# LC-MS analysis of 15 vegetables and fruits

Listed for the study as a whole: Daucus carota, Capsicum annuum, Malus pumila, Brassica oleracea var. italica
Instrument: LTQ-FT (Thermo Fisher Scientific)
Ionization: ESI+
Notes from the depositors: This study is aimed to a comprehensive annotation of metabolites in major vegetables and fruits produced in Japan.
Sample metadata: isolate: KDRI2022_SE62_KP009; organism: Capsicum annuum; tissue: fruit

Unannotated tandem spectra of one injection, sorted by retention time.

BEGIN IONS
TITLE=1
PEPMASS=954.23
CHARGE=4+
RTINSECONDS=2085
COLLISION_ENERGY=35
472.27 5
801.88 4
896.55 10
900.97 100
918.66 24
1043.89 5
1068.84 60
1105.46 6
1111.77 14
1114.85 6
1135.50 16
1182.47 3
1198.38 3
1201.00 19
END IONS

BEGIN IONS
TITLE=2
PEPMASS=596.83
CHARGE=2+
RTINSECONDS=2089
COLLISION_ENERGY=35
308.08 2
343.29 4
379.24 4
398.81 3
414.28 3
482.83 100
484.09 2
547.26 2
578.52 2
628.53 1
761.26 3
796.53 14
832.34 5
964.52 13
END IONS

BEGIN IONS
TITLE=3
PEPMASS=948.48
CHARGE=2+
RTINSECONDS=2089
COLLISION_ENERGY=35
454.26 11
472.20 10
545.30 9
713.33 56
814.51 32
863.46 10
1028.51 14
1064.49 13
1082.23 12
1127.51 11
1165.41 15
1183.41 22
1351.54 13
1424.55 100
END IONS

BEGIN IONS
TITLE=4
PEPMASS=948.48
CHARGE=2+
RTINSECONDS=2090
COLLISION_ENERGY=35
454.12 14
472.21 13
545.40 14
713.26 69
814.42 50
1028.47 23
1064.39 16
1082.38 19
1127.59 12
1165.45 16
1183.38 25
1351.47 12
1424.59 100
1425.73 43
END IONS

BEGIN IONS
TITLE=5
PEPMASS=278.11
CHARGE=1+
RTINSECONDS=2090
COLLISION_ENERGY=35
145.99 3
205.98 100
260.15 4
END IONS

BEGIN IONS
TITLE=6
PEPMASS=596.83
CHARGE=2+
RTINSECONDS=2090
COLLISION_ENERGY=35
201.05 1
229.08 2
343.25 3
379.02 5
398.90 4
414.35 5
482.94 100
579.33 2
761.36 4
796.40 13
797.57 3
832.22 3
964.49 12
965.49 4
END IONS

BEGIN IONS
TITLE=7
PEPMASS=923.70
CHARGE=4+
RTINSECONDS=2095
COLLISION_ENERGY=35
415.35 14
480.20 17
829.41 68
882.13 16
886.04 20
909.58 73
948.61 95
1065.18 47
1089.10 16
1132.97 71
1175.89 100
1181.86 15
1373.24 14
1422.31 26
END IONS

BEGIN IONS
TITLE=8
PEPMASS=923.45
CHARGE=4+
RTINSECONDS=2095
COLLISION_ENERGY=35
480.20 11
829.38 72
882.02 16
909.49 59
948.48 98
1065.03 53
1088.60 30
1123.98 11
1132.80 86
1138.73 9
1175.80 100
1182.77 21
1372.77 31
1422.00 17
END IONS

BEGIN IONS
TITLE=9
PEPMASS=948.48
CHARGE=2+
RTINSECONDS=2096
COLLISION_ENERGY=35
454.21 10
472.22 10
545.38 8
713.40 53
814.45 41
868.41 9
1028.45 19
1064.43 13
1082.45 16
1127.58 9
1165.52 14
1183.51 21
1351.56 12
1424.63 100
END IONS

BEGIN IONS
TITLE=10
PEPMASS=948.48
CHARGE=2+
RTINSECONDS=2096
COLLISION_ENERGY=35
454.28 12
472.14 16
545.41 11
713.28 67
714.51 11
814.46 47
1028.50 21
1064.47 16
1082.32 18
1127.50 10
1165.36 18
1183.44 24
1424.65 100
1425.68 33
END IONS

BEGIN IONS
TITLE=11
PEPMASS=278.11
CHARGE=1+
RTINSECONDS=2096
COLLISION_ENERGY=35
145.90 3
205.93 100
260.08 4
END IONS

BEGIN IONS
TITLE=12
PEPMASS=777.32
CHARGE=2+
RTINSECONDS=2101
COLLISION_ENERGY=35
245.08 18
302.11 23
488.30 17
691.41 12
703.77 9
759.45 12
937.36 15
1066.36 50
1104.46 14
1234.49 9
1252.43 100
1253.45 14
1309.44 69
1310.47 10
END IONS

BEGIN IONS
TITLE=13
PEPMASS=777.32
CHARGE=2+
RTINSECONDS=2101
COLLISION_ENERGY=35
245.07 26
302.14 29
488.24 29
691.44 25
704.16 15
937.33 13
989.54 15
1066.39 56
1067.37 22
1104.48 15
1252.41 100
1253.51 54
1309.41 63
1310.53 47
END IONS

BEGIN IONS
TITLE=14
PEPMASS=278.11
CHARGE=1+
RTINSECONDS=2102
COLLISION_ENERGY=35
145.97 3
205.98 100
260.13 4
END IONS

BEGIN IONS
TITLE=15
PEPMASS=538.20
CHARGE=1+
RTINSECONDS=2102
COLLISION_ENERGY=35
165.00 2
198.04 4
212.03 6
254.10 22
272.02 60
290.15 40
334.06 6
352.12 3
370.03 30
434.27 3
452.18 12
476.26 2
502.10 3
520.15 100
END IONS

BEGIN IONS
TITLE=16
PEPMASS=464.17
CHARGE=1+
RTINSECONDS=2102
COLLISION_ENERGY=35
169.98 4
203.05 14
219.01 47
245.00 11
263.10 79
273.07 10
317.09 9
335.12 100
348.12 83
389.19 9
392.13 8
402.25 12
420.15 4
446.24 14
END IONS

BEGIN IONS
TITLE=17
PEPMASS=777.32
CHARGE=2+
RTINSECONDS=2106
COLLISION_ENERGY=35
245.07 18
302.20 20
488.25 18
691.35 12
703.83 10
759.63 9
937.40 16
989.44 8
1066.34 46
1104.44 19
1252.40 100
1253.51 13
1309.48 72
1310.56 9
END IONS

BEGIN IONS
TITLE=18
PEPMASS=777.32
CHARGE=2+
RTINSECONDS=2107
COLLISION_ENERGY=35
245.15 24
302.13 28
488.24 28
691.43 13
989.41 11
1066.40 58
1067.52 19
1104.37 17
1105.45 10
1252.45 100
1253.44 52
1291.48 10
1309.44 61
1310.52 36
END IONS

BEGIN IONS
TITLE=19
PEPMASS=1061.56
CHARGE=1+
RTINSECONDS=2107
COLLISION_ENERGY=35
422.20 8
454.24 27
505.33 9
533.37 7
590.28 11
608.26 19
622.44 60
701.40 8
758.34 11
776.42 39
790.40 100
861.42 31
954.33 8
972.39 48
END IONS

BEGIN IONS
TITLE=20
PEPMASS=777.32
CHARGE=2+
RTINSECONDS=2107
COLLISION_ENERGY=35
245.10 28
302.14 28
488.21 32
691.56 21
937.36 20
1066.36 49
1067.36 32
1104.43 22
1252.42 100
1253.46 61
1254.57 21
1309.47 65
1310.48 37
1311.47 15
END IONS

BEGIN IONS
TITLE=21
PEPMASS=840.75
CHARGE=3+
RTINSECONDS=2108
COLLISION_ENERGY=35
357.24 2
722.06 2
745.66 6
778.24 3
805.82 3
811.10 35
814.22 3
823.53 8
1005.34 2
1011.48 5
1082.42 9
1109.08 5
1118.06 100
1119.17 2
END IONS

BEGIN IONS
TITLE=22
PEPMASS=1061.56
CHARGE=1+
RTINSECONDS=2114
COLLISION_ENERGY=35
422.10 7
454.23 29
505.22 8
590.23 14
608.30 18
622.32 61
701.43 9
758.31 10
776.32 44
790.42 100
861.46 36
954.38 8
972.45 54
1043.34 8
END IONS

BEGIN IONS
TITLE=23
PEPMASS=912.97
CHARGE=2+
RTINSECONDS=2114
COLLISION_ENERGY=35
753.41 9
773.45 17
783.32 10
826.90 100
830.44 11
839.49 27
866.34 8
884.30 10
941.45 29
1042.51 25
1052.36 11
1141.62 8
1256.54 17
1355.73 8
END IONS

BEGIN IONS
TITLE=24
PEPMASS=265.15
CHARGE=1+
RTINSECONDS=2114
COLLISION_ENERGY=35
117.89 3
119.90 100
135.96 4
219.02 20
247.01 7
248.11 2
END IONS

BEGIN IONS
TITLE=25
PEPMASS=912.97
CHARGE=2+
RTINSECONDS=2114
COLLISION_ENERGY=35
765.31 5
773.37 14
783.31 6
827.14 100
830.58 8
839.66 19
866.30 5
884.28 8
941.40 16
942.50 7
1042.46 16
1043.53 7
1052.38 7
1256.58 11
END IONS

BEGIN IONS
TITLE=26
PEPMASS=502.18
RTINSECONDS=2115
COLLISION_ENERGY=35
233.08 9
250.97 3
340.08 100
466.19 3
484.16 4
END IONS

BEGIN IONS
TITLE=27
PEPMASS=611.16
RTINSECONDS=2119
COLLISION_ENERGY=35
473.14 32
491.17 10
497.24 3
515.17 4
527.11 10
539.13 5
545.10 11
557.22 7
575.12 29
593.13 100
END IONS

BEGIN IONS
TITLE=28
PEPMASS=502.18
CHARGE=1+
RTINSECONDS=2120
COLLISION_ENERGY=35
233.07 8
250.88 3
260.20 2
340.09 100
382.21 1
466.04 2
484.11 5
END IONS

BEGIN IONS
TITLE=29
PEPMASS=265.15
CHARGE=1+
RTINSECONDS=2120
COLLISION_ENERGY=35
117.94 4
119.90 100
136.01 9
219.05 21
247.02 8
248.12 2
END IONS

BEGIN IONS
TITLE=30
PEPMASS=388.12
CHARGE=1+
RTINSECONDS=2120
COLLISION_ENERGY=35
156.88 6
165.92 3
223.02 10
225.16 2
228.73 1
246.08 1
253.06 63
304.15 20
331.70 3
352.19 13
370.02 100
371.24 1
378.51 4
379.62 10
END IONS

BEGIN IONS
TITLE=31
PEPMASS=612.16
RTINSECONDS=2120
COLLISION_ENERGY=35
473.13 12
474.13 31
491.18 5
492.23 10
516.13 5
527.28 4
528.23 11
540.05 6
546.17 12
558.11 11
575.11 6
576.22 30
593.25 30
594.13 100
END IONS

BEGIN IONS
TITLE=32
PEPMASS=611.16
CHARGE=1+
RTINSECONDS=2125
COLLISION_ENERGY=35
473.21 32
491.18 10
497.26 2
515.23 5
527.23 10
539.15 6
545.12 12
557.15 7
575.13 25
593.11 100
END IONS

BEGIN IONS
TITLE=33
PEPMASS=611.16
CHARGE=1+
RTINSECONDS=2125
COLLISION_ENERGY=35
473.14 15
474.17 30
491.12 6
492.21 9
516.24 4
528.20 11
540.26 6
545.07 5
546.17 15
558.23 7
575.12 9
576.14 27
593.13 44
594.12 100
END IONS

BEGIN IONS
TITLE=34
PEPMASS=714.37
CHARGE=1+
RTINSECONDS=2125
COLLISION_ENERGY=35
358.21 30
365.23 2
517.25 2
526.24 100
535.32 4
553.34 8
678.39 1
696.31 25
END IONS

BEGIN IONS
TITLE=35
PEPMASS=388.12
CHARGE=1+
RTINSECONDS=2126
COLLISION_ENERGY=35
157.04 5
166.05 2
223.01 7
225.17 1
246.19 2
253.04 58
304.19 19
352.04 14
370.02 100
371.15 1
375.69 2
379.72 6
END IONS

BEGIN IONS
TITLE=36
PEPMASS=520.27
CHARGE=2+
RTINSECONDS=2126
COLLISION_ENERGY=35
213.08 17
215.17 14
245.11 7
271.96 12
310.25 100
370.76 7
407.34 13
428.20 7
502.36 10
572.60 9
612.31 17
683.53 7
754.41 13
825.48 54
END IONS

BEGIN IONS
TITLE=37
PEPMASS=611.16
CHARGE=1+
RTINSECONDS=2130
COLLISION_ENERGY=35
455.12 1
473.11 32
491.14 11
497.22 3
515.15 5
527.13 10
539.26 6
545.10 12
557.19 9
575.16 29
593.10 100
END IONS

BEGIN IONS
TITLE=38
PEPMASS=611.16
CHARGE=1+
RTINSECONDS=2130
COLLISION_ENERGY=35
473.13 14
474.11 34
491.13 6
492.10 10
516.11 4
528.21 13
540.23 6
545.18 4
546.22 15
558.16 9
575.11 7
576.18 30
593.14 33
594.15 100
END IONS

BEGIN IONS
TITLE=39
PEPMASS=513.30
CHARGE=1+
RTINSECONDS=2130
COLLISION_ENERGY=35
169.00 7
196.99 16
268.17 2
300.13 100
339.14 1
371.25 15
382.24 3
410.22 37
481.18 5
495.23 4
END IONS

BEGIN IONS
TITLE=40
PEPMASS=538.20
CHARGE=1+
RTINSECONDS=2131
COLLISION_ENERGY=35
211.99 1
254.05 6
260.15 2
272.09 18
290.10 8
333.96 1
370.18 6
422.59 2
434.05 2
452.09 3
486.74 1
513.32 1
520.25 100
529.17 2
END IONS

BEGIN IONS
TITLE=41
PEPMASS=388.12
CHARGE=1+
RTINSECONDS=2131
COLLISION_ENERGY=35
156.93 8
189.07 3
223.01 10
246.25 2
253.07 71
304.27 18
327.30 2
352.11 18
358.47 2
369.53 19
370.16 100
371.28 3
378.62 7
379.70 10
END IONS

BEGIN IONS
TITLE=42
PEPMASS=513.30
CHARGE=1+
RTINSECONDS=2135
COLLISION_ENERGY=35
169.03 7
196.98 16
202.95 1
267.97 1
300.24 100
311.09 2
371.17 13
382.14 3
410.21 42
478.15 1
481.18 5
490.51 1
495.29 4
504.06 1
END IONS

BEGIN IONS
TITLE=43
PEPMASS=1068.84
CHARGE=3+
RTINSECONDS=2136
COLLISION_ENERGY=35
344.23 8
480.15 8
676.17 5
909.46 5
1182.79 20
1217.99 5
1254.12 4
1354.37 64
1373.15 5
1390.13 4
1413.40 12
1422.32 100
1431.34 47
1909.80 8
END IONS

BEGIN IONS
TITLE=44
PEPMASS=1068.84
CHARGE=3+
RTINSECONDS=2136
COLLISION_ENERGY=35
344.20 12
480.14 13
909.63 15
1182.78 49
1183.75 10
1354.35 71
1355.23 12
1413.31 10
1422.07 47
1422.70 100
1431.50 59
1432.16 19
1909.85 7
1910.94 7
END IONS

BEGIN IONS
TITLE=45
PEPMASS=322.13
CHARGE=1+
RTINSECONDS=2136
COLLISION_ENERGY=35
110.93 2
121.84 37
128.95 12
165.00 2
182.42 1
183.07 9
200.43 5
201.05 63
277.03 3
286.16 2
304.04 100
305.17 2
312.37 2
313.15 1
END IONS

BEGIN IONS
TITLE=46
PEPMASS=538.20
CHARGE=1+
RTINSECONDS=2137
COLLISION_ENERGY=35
197.89 2
254.12 6
272.11 14
290.17 9
370.08 4
376.15 4
408.18 3
423.31 2
452.09 2
462.52 2
476.18 2
515.07 2
520.15 100
529.89 2
END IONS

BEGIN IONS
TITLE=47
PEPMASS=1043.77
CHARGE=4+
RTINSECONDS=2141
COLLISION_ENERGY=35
829.39 12
953.39 5
985.48 5
990.30 100
1008.01 28
1114.80 10
1187.97 70
1224.82 6
1231.07 21
1254.47 17
1255.10 5
1299.09 5
1320.16 22
1366.99 7
END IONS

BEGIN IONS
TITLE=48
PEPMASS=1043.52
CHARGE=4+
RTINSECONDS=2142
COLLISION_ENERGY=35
829.35 16
953.41 7
985.64 5
990.20 100
1007.84 19
1114.72 9
1187.77 63
1224.83 5
1227.90 5
1230.71 13
1254.55 17
1298.79 7
1319.81 23
1342.04 5
END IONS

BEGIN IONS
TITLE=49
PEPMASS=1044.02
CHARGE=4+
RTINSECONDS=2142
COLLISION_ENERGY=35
610.32 5
829.40 14
990.36 100
1008.14 27
1115.02 7
1187.40 6
1188.07 69
1224.88 8
1230.77 12
1231.38 7
1254.71 23
1299.10 8
1320.15 22
1366.91 5
END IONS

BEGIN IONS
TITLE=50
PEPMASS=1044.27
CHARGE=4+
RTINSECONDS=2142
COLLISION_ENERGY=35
829.45 12
953.77 6
990.49 100
1008.33 20
1114.92 7
1187.78 31
1188.50 29
1231.18 16
1254.55 11
1255.34 10
1299.26 7
1320.06 16
1320.84 9
1341.97 6
END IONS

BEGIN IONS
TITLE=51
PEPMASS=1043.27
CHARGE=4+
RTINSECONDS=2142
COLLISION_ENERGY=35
829.39 15
953.25 11
985.81 9
990.09 100
1007.31 9
1007.99 29
1067.14 8
1114.64 9
1187.68 63
1224.52 10
1227.98 12
1230.86 20
1254.42 17
1319.83 26
END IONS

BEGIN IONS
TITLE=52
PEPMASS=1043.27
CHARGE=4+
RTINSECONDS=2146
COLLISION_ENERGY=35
610.25 5
829.43 14
953.40 6
990.29 100
1008.00 26
1114.80 7
1187.94 65
1224.86 8
1230.88 17
1254.50 16
1299.29 4
1320.03 31
1341.94 6
1366.83 8
END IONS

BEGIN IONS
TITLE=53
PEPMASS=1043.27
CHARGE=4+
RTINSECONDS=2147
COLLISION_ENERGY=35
610.33 5
829.42 10
830.33 5
990.38 100
1008.12 26
1188.04 73
1225.02 7
1230.95 20
1254.62 17
1255.32 4
1298.92 7
1299.58 4
1320.17 26
1341.85 4
END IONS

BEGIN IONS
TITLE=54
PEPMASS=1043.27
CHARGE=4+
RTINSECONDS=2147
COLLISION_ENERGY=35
610.29 5
829.44 14
928.47 5
953.42 9
990.14 100
1007.90 28
1187.78 77
1224.71 7
1230.75 14
1254.40 17
1298.82 9
1319.85 27
1341.86 6
1366.71 7
END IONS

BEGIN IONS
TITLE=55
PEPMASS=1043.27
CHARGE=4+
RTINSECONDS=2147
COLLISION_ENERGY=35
829.42 10
830.49 5
953.72 7
990.46 100
1007.09 6
1008.07 15
1008.71 9
1187.65 8
1188.35 50
1224.97 5
1230.90 8
1254.90 21
1299.10 6
1320.43 21
END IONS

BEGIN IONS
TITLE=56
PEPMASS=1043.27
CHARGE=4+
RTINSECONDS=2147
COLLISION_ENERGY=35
829.36 17
953.43 9
970.93 7
990.04 100
1007.77 35
1187.63 75
1224.83 6
1230.74 21
1254.31 24
1298.71 7
1319.75 33
1341.66 8
1366.66 10
1597.04 6
END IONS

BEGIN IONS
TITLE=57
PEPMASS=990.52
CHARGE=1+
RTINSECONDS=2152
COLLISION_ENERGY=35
337.14 11
383.17 12
422.12 13
505.29 10
519.27 6
551.35 74
590.27 19
608.33 38
687.29 4
719.39 100
758.28 11
776.36 62
790.39 32
972.47 8
END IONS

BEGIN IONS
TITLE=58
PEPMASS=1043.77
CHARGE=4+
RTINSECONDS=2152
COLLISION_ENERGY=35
610.20 7
829.42 14
953.48 7
990.30 100
991.01 5
1008.03 27
1114.69 7
1187.97 69
1230.87 18
1254.65 19
1298.94 8
1320.01 25
1341.98 5
1366.83 8
END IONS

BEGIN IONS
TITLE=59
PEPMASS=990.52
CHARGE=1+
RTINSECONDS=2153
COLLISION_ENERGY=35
337.19 15
422.10 15
551.28 73
552.36 27
590.17 24
608.31 46
609.36 16
719.38 100
720.36 60
758.33 14
776.37 73
777.42 37
790.42 34
791.43 18
END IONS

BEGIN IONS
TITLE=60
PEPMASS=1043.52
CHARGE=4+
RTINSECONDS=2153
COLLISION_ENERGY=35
610.40 7
829.39 15
953.34 6
990.20 100
1008.04 28
1114.91 6
1187.73 67
1230.85 14
1254.52 12
1276.87 8
1287.55 5
1298.81 8
1319.84 22
1366.68 6
END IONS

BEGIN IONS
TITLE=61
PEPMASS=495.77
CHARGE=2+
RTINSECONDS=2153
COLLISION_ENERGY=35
215.19 13
410.73 100
411.33 16
440.23 18
459.48 7
477.28 24
478.43 10
485.11 8
551.30 31
581.83 23
608.36 18
719.51 15
776.24 24
820.47 31
END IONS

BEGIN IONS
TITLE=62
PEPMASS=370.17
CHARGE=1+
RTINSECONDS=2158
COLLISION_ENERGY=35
126.83 3
130.81 11
144.97 30
171.01 4
180.01 5
190.85 100
201.06 4
207.94 29
300.21 3
339.42 2
342.21 3
352.05 7
360.89 12
361.70 6
END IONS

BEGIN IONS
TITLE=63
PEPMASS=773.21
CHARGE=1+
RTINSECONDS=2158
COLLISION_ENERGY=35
303.13 35
449.10 3
465.01 88
611.03 100
639.35 3
666.70 3
671.10 3
708.09 4
725.34 3
729.47 4
745.52 6
746.33 3
754.25 11
755.29 6
END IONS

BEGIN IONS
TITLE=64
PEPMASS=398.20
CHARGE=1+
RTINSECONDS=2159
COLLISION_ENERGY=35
144.98 8
191.04 18
215.97 7
235.91 12
245.04 7
295.15 7
303.36 9
344.02 8
362.53 9
379.25 11
380.26 45
384.58 6
387.33 13
389.18 100
END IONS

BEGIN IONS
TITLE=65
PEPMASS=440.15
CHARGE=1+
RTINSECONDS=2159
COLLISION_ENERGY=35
259.12 3
278.12 1
294.28 1
323.06 1
360.23 2
373.60 2
391.63 2
394.36 2
396.99 1
404.31 3
417.97 1
422.18 100
423.20 10
431.16 2
END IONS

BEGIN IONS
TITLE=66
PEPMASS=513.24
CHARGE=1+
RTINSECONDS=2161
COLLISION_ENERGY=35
143.98 37
160.92 100
210.08 3
342.92 4
381.17 4
429.11 5
449.82 4
452.31 6
477.17 5
495.32 12
496.54 5
501.83 8
503.85 3
504.74 6
END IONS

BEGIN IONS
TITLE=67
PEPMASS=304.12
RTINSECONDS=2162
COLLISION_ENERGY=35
121.95 4
142.07 2
146.03 2
165.01 3
182.90 8
214.06 2
216.12 5
222.04 7
226.11 2
240.07 10
244.10 2
258.10 49
268.05 8
286.08 100
END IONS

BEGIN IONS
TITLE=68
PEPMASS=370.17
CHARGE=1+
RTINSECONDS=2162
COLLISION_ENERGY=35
130.94 7
144.94 22
190.93 100
200.97 4
208.01 23
215.95 4
305.45 3
321.10 3
342.55 7
346.83 3
352.14 9
355.11 4
361.04 10
361.88 3
END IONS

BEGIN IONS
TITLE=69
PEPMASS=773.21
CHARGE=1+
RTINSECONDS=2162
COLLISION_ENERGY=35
303.09 20
449.29 6
465.12 67
541.29 8
546.01 6
593.12 8
611.03 100
633.76 6
664.36 6
691.68 5
736.39 11
753.19 6
754.57 11
755.23 14
END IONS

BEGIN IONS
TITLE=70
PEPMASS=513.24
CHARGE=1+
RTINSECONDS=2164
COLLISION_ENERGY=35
144.01 32
160.98 100
210.14 4
244.17 2
304.17 2
351.47 2
430.92 2
439.42 2
450.92 7
477.21 3
490.19 2
495.06 7
496.17 2
504.54 4
END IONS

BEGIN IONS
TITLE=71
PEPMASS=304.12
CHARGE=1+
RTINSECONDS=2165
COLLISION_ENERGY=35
121.95 2
137.04 2
141.88 2
145.97 2
183.05 5
200.05 2
216.02 3
222.01 6
226.10 2
240.07 10
244.18 2
258.09 49
268.03 7
286.07 100
END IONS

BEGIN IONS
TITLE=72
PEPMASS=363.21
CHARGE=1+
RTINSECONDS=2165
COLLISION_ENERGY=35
114.98 2
144.02 83
160.98 100
199.94 7
203.08 11
205.04 8
207.06 2
223.07 2
242.00 3
281.19 2
339.53 2
345.22 7
346.30 3
354.17 8
END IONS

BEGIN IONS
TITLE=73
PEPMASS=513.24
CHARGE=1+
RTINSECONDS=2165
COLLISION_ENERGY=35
144.09 22
145.01 39
160.91 100
162.03 70
352.04 32
413.24 19
421.68 79
432.68 23
439.30 32
470.32 25
472.25 19
478.53 40
496.06 38
504.65 27
END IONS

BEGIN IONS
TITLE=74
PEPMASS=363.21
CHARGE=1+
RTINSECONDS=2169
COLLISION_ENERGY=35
114.97 1
143.91 78
160.93 100
200.02 2
203.07 6
205.08 4
207.09 2
242.13 3
339.81 2
344.61 1
345.26 2
354.10 4
354.78 2
END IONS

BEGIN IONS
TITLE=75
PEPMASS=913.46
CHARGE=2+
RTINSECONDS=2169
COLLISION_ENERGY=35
682.36 9
726.43 10
777.91 32
813.40 13
829.38 100
839.91 18
862.19 22
880.29 8
898.34 10
928.36 7
953.46 7
979.25 23
997.34 53
1549.66 11
END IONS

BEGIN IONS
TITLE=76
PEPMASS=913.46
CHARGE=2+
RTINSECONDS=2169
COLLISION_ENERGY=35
682.46 11
726.29 9
778.13 35
813.67 16
829.43 100
830.46 24
840.06 18
862.24 17
880.20 7
979.26 24
980.43 7
997.43 45
998.44 11
1549.66 7
END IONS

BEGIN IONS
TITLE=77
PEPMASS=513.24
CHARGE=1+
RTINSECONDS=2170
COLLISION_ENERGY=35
143.97 52
161.04 100
209.97 6
228.25 5
279.22 5
399.73 8
429.16 6
440.79 9
458.85 15
459.69 5
494.73 9
495.40 9
502.70 10
504.31 11
END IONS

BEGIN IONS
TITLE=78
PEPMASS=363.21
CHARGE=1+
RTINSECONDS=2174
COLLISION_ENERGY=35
116.94 1
143.95 72
160.91 100
199.98 1
203.04 8
205.01 3
344.34 2
345.28 2
354.23 1
END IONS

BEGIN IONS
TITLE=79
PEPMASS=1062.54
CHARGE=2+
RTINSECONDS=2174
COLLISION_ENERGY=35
773.36 33
827.08 50
913.03 15
941.47 59
980.21 24
989.23 39
1042.49 54
1043.63 15
1165.40 20
1183.38 22
1256.53 25
1351.53 19
1652.72 100
1653.84 43
END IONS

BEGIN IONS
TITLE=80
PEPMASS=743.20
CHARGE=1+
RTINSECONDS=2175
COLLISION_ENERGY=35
303.13 100
435.19 13
443.28 29
449.19 34
465.17 50
527.15 18
545.18 15
563.31 11
565.17 19
581.15 14
597.02 32
611.19 30
707.23 14
725.19 36
END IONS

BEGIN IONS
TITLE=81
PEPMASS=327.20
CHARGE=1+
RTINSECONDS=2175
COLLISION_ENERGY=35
132.92 100
164.95 3
176.95 37
195.06 2
221.08 20
239.04 15
251.05 2
264.99 4
283.16 13
284.62 3
293.80 14
307.58 2
308.40 3
309.11 8
END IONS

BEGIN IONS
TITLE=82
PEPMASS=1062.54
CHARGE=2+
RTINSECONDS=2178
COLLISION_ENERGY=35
773.44 32
826.91 52
862.60 20
913.06 24
941.51 71
980.25 23
988.90 26
989.52 28
1042.51 57
1165.42 21
1183.40 29
1256.59 27
1652.70 100
1653.73 58
END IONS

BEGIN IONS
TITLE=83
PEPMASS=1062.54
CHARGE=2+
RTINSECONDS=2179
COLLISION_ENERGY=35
773.46 25
826.93 27
912.92 12
941.53 50
977.42 11
979.98 16
989.01 29
1042.52 41
1165.43 21
1183.50 21
1256.56 23
1351.47 22
1355.63 13
1652.66 100
END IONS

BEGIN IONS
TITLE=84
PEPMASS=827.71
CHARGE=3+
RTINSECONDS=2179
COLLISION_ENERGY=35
472.22 36
663.15 19
728.32 30
769.21 18
775.35 100
784.30 92
785.37 79
809.45 19
848.74 48
914.41 91
1138.95 38
1147.90 41
1167.46 18
1567.44 37
END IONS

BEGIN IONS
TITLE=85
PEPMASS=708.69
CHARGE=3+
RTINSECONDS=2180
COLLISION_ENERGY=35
387.33 47
471.26 24
472.19 21
628.80 37
659.78 24
678.44 22
773.39 25
826.96 96
868.39 33
875.46 38
941.48 37
977.67 21
989.03 100
1082.34 21
END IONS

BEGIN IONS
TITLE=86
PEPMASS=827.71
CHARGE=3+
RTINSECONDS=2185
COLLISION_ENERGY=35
728.34 22
769.36 16
775.27 100
784.35 78
785.32 86
848.75 43
898.26 21
914.37 96
928.28 16
1138.88 41
1147.90 48
1167.52 13
1296.52 14
1567.47 31
END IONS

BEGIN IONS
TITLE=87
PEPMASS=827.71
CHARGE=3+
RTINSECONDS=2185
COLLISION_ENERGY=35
429.29 44
663.33 42
728.40 42
775.30 85
784.28 87
785.35 77
809.51 30
848.73 36
914.31 100
944.96 50
1060.84 76
1061.83 27
1138.98 63
1147.91 69
END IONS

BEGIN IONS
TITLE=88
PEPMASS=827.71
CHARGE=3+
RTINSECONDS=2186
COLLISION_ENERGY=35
728.35 23
734.85 12
769.28 17
775.42 100
784.34 62
785.26 63
786.34 14
848.95 40
898.24 14
914.26 76
1139.11 42
1148.16 38
1296.76 14
1567.61 22
END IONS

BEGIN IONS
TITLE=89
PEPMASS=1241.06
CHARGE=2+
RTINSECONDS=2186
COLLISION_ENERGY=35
551.34 9
649.18 9
745.33 14
746.37 9
785.56 10
914.36 29
1026.95 19
1027.64 26
1139.11 32
1147.80 15
1222.68 9
1367.52 9
1567.53 100
1696.42 9
END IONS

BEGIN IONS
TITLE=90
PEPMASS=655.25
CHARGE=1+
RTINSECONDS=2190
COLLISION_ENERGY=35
329.10 100
491.98 3
493.22 2
505.15 1
594.45 1
606.41 1
627.03 1
632.10 2
636.10 5
637.18 3
645.30 2
646.03 1
END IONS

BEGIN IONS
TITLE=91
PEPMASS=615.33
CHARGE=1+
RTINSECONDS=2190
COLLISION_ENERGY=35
215.05 36
237.99 1
266.05 1
283.91 6
302.09 10
314.17 1
355.06 10
373.24 14
383.13 12
401.10 100
498.30 1
597.23 4
END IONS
